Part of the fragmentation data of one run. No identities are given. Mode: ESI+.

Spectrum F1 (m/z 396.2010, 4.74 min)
ms2 = [(153.1115,51),(162.0536,32),(162.0636,30),(165.1037,23),(235.1816,24),(245.1702,16),(247.1819,38),(248.1845,28),(265.2426,17),(272.1387,26),(314.1460,100),(314.1656,28),(346.6639,17),(354.2162,22)]

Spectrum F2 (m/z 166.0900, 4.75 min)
ms2 = [(53.0407,3),(56.0485,3),(83.0933,4),(83.9504,3),(84.9602,100),(104.0438,3),(120.0778,3),(122.0649,3),(124.0553,5),(127.0611,17),(139.0637,4),(140.0442,3),(149.0939,3),(152.0670,3)]

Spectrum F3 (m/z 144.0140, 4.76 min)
ms2 = [(62.0155,8),(62.9817,10),(62.9881,9),(77.0375,8),(89.0378,65),(89.0434,57),(90.0350,8),(91.0526,7),(91.0575,19),(103.0585,14),(115.0542,14),(116.0498,100),(127.0507,11),(129.0704,10)]

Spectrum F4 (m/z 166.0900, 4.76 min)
ms2 = [(70.0687,12),(77.0417,6),(82.0760,7),(84.0124,9),(84.0244,7),(84.0900,7),(84.9590,100),(84.9645,57),(99.0109,7),(105.0003,6),(123.0360,14),(124.0885,6),(140.0513,10),(148.0370,7)]

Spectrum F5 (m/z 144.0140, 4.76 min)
ms2 = [(62.0165,7),(62.0238,5),(62.9813,6),(78.0484,9),(89.0389,81),(89.0471,15),(101.0380,4),(105.0732,4),(116.0498,100),(116.0561,41),(117.0454,6),(117.0549,23),(117.0812,7),(128.0651,5)]

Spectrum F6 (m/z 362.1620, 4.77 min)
ms2 = [(76.0460,69),(100.1185,67),(112.1109,71),(153.0712,72),(181.0542,59),(227.0319,92),(244.0546,59),(262.0730,100),(262.9555,71),(263.1348,75),(286.1212,57),(317.1170,63),(345.1537,77),(345.2047,73)]

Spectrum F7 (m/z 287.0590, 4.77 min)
ms2 = [(81.0676,17),(109.1012,19),(127.1148,20),(162.1249,32),(184.1714,100),(184.1799,33),(185.1807,22),(187.0511,21),(187.1224,30),(188.0802,24),(190.0580,20),(205.1441,24),(269.1297,64),(270.2598,16)]

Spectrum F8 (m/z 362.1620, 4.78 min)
ms2 = [(113.0720,31),(136.0890,60),(153.0625,41),(166.1255,36),(167.1107,31),(182.1577,34),(227.1091,33),(244.0650,54),(259.0768,31),(262.0660,40),(281.0276,31),(281.1535,100),(299.2189,39),(322.0389,31)]

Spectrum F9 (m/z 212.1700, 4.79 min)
ms2 = [(67.0543,12),(83.0824,13),(83.0870,28),(95.0815,32),(95.0871,100),(113.0966,23),(130.1220,86),(130.1284,47),(170.1061,10),(182.0914,12),(196.1084,12),(196.1190,17),(197.1137,9),(197.1250,15)]

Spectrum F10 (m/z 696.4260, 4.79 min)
ms2 = [(89.0619,53),(131.0722,7),(133.0864,100),(175.0950,9),(177.1132,64),(221.1421,18),(265.1612,10),(265.1739,8),(309.1919,5),(353.2206,8),(397.2493,10),(679.4152,56),(680.4166,20),(696.4360,15)]

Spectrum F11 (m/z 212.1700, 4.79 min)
ms2 = [(55.0534,13),(67.0532,13),(71.0512,12),(83.0878,15),(93.0672,10),(95.0874,89),(130.1223,100),(130.1321,15),(143.0796,9),(170.0968,9),(182.1028,15),(196.1138,34),(197.1199,20),(210.1287,13)]

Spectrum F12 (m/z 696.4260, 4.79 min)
ms2 = [(87.0467,4),(89.0614,49),(131.0682,8),(133.0860,100),(133.0952,14),(175.0973,3),(177.1141,61),(219.1330,4),(221.1377,17),(265.1666,6),(353.2190,6),(397.2455,4),(679.4142,65),(680.4153,18)]

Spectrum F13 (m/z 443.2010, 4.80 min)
ms2 = [(93.0787,12),(194.1186,15),(242.0860,13),(264.1429,16),(267.0450,13),(361.1253,16),(361.1544,20),(361.1678,29),(385.1831,68),(385.9427,15),(390.0874,14),(398.0671,16),(425.2157,100),(426.2518,20)]

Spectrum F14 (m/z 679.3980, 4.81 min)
ms2 = [(89.0606,66),(117.0922,8),(133.0880,100),(175.0924,6),(177.1127,50),(221.1400,10),(268.0738,10),(299.1446,6),(371.0557,5),(423.1555,8),(521.2284,7),(581.1423,6),(600.1317,6),(606.3461,5)]

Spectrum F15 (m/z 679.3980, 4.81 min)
ms2 = [(89.0529,8),(89.0606,31),(131.0753,9),(133.0866,100),(177.1161,11),(221.1377,8),(269.1120,11),(311.2289,8),(451.2587,8),(478.2280,11),(569.1064,8),(656.9428,9),(669.0854,11),(679.4042,10)]

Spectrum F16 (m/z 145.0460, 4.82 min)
ms2 = [(89.0427,3),(90.0442,4),(91.0538,51),(91.0602,14),(92.0568,3),(92.0612,2),(115.0540,4),(117.0567,16),(117.0622,8),(117.0687,3),(118.0662,100),(128.0483,3),(130.0665,2)]

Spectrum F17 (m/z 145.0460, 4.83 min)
ms2 = [(65.0440,2),(90.0443,2),(91.0542,49),(92.0562,3),(105.0750,3),(115.0537,2),(117.0579,31),(118.0664,100),(119.0684,8),(128.0522,3)]

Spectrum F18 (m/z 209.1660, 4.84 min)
ms2 = [(55.0555,5),(57.0736,4),(82.0670,5),(83.0882,8),(91.0574,3),(100.0764,10),(111.0447,12),(112.0381,14),(127.0513,3),(127.0598,4),(127.0653,4),(127.1234,100),(167.0813,3),(195.1071,6)]

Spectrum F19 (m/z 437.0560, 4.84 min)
ms2 = [(114.0035,11),(162.0395,50),(184.0242,13),(185.0355,10),(185.0442,13),(274.0250,11),(275.0284,58),(275.0398,44),(278.1146,16),(334.0725,9),(346.0686,100),(346.0816,58),(347.0792,20),(419.2085,9)]

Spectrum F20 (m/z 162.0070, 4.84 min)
ms2 = [(77.0395,13),(91.0528,23),(91.0605,5),(101.0381,24),(103.0592,11),(117.0608,37),(118.0649,54),(128.0503,100),(129.0549,16),(130.0618,6),(130.0677,20),(130.0737,8),(131.0726,5),(134.0260,5)]

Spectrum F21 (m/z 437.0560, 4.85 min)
ms2 = [(113.9984,8),(162.0385,33),(185.0400,24),(185.0535,16),(227.1008,5),(247.1235,5),(274.0180,15),(275.0308,75),(276.0374,6),(334.0729,25),(346.0731,100),(347.0728,5),(347.0867,6),(420.0661,4)]

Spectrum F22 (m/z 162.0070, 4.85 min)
ms2 = [(77.0396,6),(77.0438,6),(89.0389,7),(91.0555,54),(101.0382,36),(117.0580,49),(118.0649,45),(128.0507,100),(129.0504,5),(129.0603,19),(130.0530,5),(130.0650,23),(130.0745,10),(136.0265,4)]

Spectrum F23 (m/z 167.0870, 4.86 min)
ms2 = [(77.0394,15),(79.0526,34),(80.0490,67),(80.0552,19),(82.0518,47),(82.0577,29),(82.0665,59),(84.9606,100),(91.0542,48),(94.0611,18),(94.0669,59),(105.0682,25),(127.0530,19),(139.1269,17)]

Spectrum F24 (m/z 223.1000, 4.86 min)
ms2 = [(93.0682,31),(96.0479,39),(96.9361,40),(97.9694,100),(122.0428,26),(124.0402,54),(124.0475,40),(142.0520,27),(145.1036,27),(163.0137,26),(181.0941,39),(182.0995,41),(208.1177,98),(209.1139,47)]

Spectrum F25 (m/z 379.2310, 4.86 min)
ms2 = [(107.0586,10),(112.1130,10),(236.1521,15),(253.1525,21),(253.1637,14),(284.2300,11),(301.2215,10),(301.2430,19),(307.1281,16),(309.2191,12),(331.2373,13),(343.2428,13),(361.1750,17),(361.2487,100)]

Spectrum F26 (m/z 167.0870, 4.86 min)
ms2 = [(67.0442,16),(77.0374,16),(80.0532,40),(82.0500,28),(82.0576,32),(82.0666,23),(82.0754,15),(84.9601,100),(91.0520,19),(94.0661,23),(95.0625,25),(95.0734,14),(105.0728,24),(109.0868,14)]

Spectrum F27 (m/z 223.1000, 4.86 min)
ms2 = [(91.0578,29),(97.9685,100),(97.9746,41),(142.0441,61),(151.1097,28),(163.0417,25),(165.0123,23),(178.1245,35),(180.0867,28),(194.0992,28),(196.1175,25),(208.1025,45),(208.1106,89),(209.1230,28)]

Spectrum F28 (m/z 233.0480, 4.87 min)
ms2 = [(69.0454,86),(124.0450,5),(129.0623,6),(144.0961,6),(151.0509,6),(151.0574,18),(151.1226,100),(151.8958,8),(159.1211,5),(160.1189,8),(164.1172,7),(172.1197,5),(177.1537,6),(187.1087,6)]

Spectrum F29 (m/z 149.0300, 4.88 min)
ms2 = [(51.0271,4),(53.0407,3),(77.0378,70),(77.0434,39),(78.0454,11),(91.0513,5),(93.0558,2),(105.0336,100),(106.0363,9),(122.0702,2)]

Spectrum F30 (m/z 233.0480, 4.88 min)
ms2 = [(69.0463,100),(70.0490,4),(83.0844,7),(117.0726,4),(118.0734,5),(120.0918,5),(147.0761,4),(151.0542,6),(151.1237,100),(151.1317,27),(152.1233,9),(152.1308,7),(163.0791,4),(205.0719,4)]

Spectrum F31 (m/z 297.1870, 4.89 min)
ms2 = [(83.0915,18),(98.0246,30),(100.1113,21),(142.1239,40),(156.1040,25),(169.1343,100),(170.1187,75),(180.1019,21),(180.1363,21),(180.1471,20),(198.1474,20),(198.1568,17),(215.1414,36),(251.2131,27)]

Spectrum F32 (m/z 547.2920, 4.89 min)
ms2 = [(147.1069,78),(177.1068,55),(227.1872,69),(246.1745,69),(259.1056,100),(270.1962,58),(289.1930,66),(291.2168,62),(385.0394,75),(397.8152,60),(489.3214,62),(525.2026,69),(529.1505,55),(531.1212,58)]

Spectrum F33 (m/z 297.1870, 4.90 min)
ms2 = [(83.0853,12),(100.1107,14),(115.0517,12),(126.1273,20),(126.1356,12),(142.1213,32),(156.1014,32),(169.1336,100),(170.1167,18),(180.1028,11),(180.1375,16),(180.1473,12),(215.1400,47),(251.2146,38)]

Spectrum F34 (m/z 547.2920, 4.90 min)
ms2 = [(89.0590,47),(133.0855,100),(133.0972,38),(177.1174,36),(267.0175,35),(269.0974,31),(285.0612,34),(289.1831,39),(343.1538,33),(378.2497,32),(402.2783,42),(414.0971,52),(433.3596,38),(454.1138,54)]

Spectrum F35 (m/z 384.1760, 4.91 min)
ms2 = [(100.1115,84),(114.0911,57),(114.0978,45),(132.1048,43),(172.0820,48),(172.1591,46),(180.1212,44),(181.1129,47),(208.9900,53),(213.1899,43),(244.0989,89),(263.2076,100),(286.0603,54),(299.1523,44)]

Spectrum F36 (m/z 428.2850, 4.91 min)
ms2 = [(100.1115,7),(114.0920,100),(166.1243,8),(184.1386,5),(209.1648,4),(210.1509,31),(210.1637,7),(227.1712,5),(228.1586,9),(245.1898,5),(266.2112,26),(279.2052,7),(283.2403,8),(410.3025,6)]

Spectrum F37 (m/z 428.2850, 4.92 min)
ms2 = [(100.1130,10),(114.0923,100),(140.0800,7),(166.1214,15),(210.1486,35),(210.1611,14),(227.1732,6),(228.1599,10),(265.2302,10),(266.2113,34),(283.2373,13),(284.2183,7),(354.1520,5),(394.2812,5)]

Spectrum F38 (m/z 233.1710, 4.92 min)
ms2 = [(69.0451,79),(83.0883,4),(151.1230,100),(152.1270,5)]

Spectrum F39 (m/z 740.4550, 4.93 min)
ms2 = [(89.0607,32),(89.0665,8),(131.0716,6),(133.0868,100),(175.0989,9),(177.1130,49),(177.1208,18),(221.1386,23),(309.1965,11),(353.2194,7),(397.2430,7),(723.4384,81),(724.4483,27),(740.4650,58)]

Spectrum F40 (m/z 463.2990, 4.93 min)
ms2 = [(94.0726,24),(112.1180,23),(147.0151,28),(302.0788,23),(307.0816,21),(343.2311,29),(362.0982,44),(364.1323,18),(366.1592,18),(382.1461,28),(400.7735,23),(405.2102,100),(445.0628,33),(447.0640,19)]

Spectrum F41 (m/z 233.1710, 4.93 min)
ms2 = [(69.0451,81),(83.0858,3),(151.1236,100),(152.1265,3)]

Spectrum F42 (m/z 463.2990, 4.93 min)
ms2 = [(96.0871,18),(134.0681,26),(186.0794,36),(232.0675,15),(262.1655,15),(312.0674,17),(347.2093,16),(351.1200,33),(365.1209,16),(383.1251,15),(405.2131,100),(406.2201,30),(445.1021,15),(445.2161,15)]

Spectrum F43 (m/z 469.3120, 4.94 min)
ms2 = [(114.0930,100),(128.0708,9),(196.1671,14),(220.1847,13),(228.1595,13),(268.2163,10),(268.7164,10),(319.0111,10),(322.2473,12),(324.7594,32),(325.2623,15),(333.2731,12),(437.3385,10),(452.1332,11)]

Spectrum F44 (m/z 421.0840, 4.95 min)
ms2 = [(114.0948,8),(149.0263,43),(171.0072,28),(207.0644,68),(215.0485,7),(229.0478,100),(230.0519,12),(317.1295,5),(343.2060,7),(363.0648,8),(403.0858,5),(403.2036,15),(404.1956,5),(404.2108,7)]

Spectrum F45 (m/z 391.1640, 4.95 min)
ms2 = [(114.0882,52),(123.0798,43),(155.1302,58),(157.0287,43),(183.1079,41),(188.0805,48),(201.1629,100),(276.0767,52),(292.1570,53),(310.0853,47),(333.1668,42),(341.1170,78),(374.1531,74),(375.0002,68)]

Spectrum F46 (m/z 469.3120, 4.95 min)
ms2 = [(114.0918,100),(114.0993,22),(210.1550,27),(213.2049,22),(227.1784,16),(228.1676,28),(229.0941,21),(244.2086,18),(268.2163,46),(268.7150,32),(276.7289,22),(324.7573,38),(325.2553,17),(333.2639,16)]

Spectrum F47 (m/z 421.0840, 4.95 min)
ms2 = [(114.0884,5),(149.0249,26),(149.0352,5),(171.0068,15),(182.1598,7),(185.0625,5),(207.0640,43),(229.0489,100),(246.1297,4),(283.1281,5),(305.1064,9),(363.0695,15),(377.1653,7),(404.1476,6)]

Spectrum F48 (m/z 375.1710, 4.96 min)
ms2 = [(114.0922,3),(194.0820,3),(209.1757,7),(259.1519,7),(261.0969,3),(294.1803,6),(303.1834,6),(317.1934,100),(318.1985,14),(318.2123,5)]

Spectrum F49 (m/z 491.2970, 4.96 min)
ms2 = [(127.1399,35),(140.0774,37),(266.1964,41),(266.9931,45),(289.0901,35),(333.2742,44),(361.2906,55),(373.2710,38),(382.2544,36),(427.2986,100),(427.7902,61),(446.0737,71),(473.2079,36),(474.2032,55)]

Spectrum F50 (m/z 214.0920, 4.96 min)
ms2 = [(131.0756,2),(131.0825,2),(141.0696,3),(157.0885,14),(157.0955,5),(158.0981,22),(168.0756,2),(168.0858,2),(171.1104,5),(172.1079,2),(185.0882,11),(186.0933,100),(187.0982,4),(199.1383,3)]

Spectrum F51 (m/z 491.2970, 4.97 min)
ms2 = [(100.0814,32),(110.0662,38),(161.0988,32),(184.1264,44),(215.0889,42),(255.1557,32),(329.0935,40),(342.0806,54),(392.8159,40),(422.0558,34),(427.2928,42),(432.7555,33),(457.1976,100),(473.1244,37)]

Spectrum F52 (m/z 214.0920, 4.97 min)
ms2 = [(129.0669,4),(131.0701,3),(131.0780,4),(143.0705,4),(157.0873,14),(157.0977,6),(158.0977,30),(159.0991,3),(171.1083,3),(185.0814,4),(185.0902,5),(186.0922,100),(187.0929,9),(199.1366,4)]

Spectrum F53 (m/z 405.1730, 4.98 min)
ms2 = [(98.1004,7),(150.0252,6),(150.0717,5),(150.0903,8),(214.1594,7),(224.0299,9),(264.1224,62),(265.1277,8),(278.0991,6),(306.1006,14),(317.2427,6),(343.1986,6),(347.1844,8),(365.1930,100)]

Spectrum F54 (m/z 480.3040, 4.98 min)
ms2 = [(114.0892,47),(114.0961,43),(182.1581,19),(207.0668,23),(219.0704,16),(251.1278,16),(275.1855,24),(296.7085,20),(335.7472,27),(341.0705,20),(351.7407,31),(381.0015,19),(408.2850,100),(408.7846,47)]

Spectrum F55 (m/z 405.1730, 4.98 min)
ms2 = [(100.1108,5),(148.0501,5),(262.1120,6),(264.1234,40),(265.1343,6),(306.0944,9),(306.1082,9),(320.1376,5),(347.1455,6),(347.1808,9),(361.2068,6),(362.2206,5),(365.1941,100),(387.1847,5)]

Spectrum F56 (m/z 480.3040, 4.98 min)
ms2 = [(114.0947,59),(152.1135,18),(210.1537,18),(252.0266,19),(286.1951,18),(335.7513,18),(337.2376,18),(351.2489,19),(351.7476,48),(399.2794,18),(407.8012,41),(408.2866,100),(408.7866,46),(462.1028,20)]

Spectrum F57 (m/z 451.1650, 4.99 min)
ms2 = [(207.0594,6),(289.1375,100),(290.1417,14)]

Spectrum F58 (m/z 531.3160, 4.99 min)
ms2 = [(87.0487,13),(89.0565,32),(89.0635,23),(99.0812,17),(99.0878,12),(133.0863,100),(143.1066,13),(177.1136,34),(239.1489,13),(496.1034,10),(513.1572,10),(516.8635,10),(522.8412,10),(531.3080,10)]

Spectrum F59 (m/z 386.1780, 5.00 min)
ms2 = [(160.0646,4),(175.0844,7),(175.0921,8),(242.1422,5),(257.1658,100),(258.1710,18),(258.1854,3),(342.2168,7)]

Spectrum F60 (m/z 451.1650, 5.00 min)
ms2 = [(207.0610,4),(289.1376,100),(290.1425,14)]

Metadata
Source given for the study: cover crops
Preparation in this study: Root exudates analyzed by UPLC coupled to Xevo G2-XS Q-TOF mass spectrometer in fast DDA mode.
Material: root exudate
Data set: CoverCrop RootExudates LCMS/MS DDA
MassIVE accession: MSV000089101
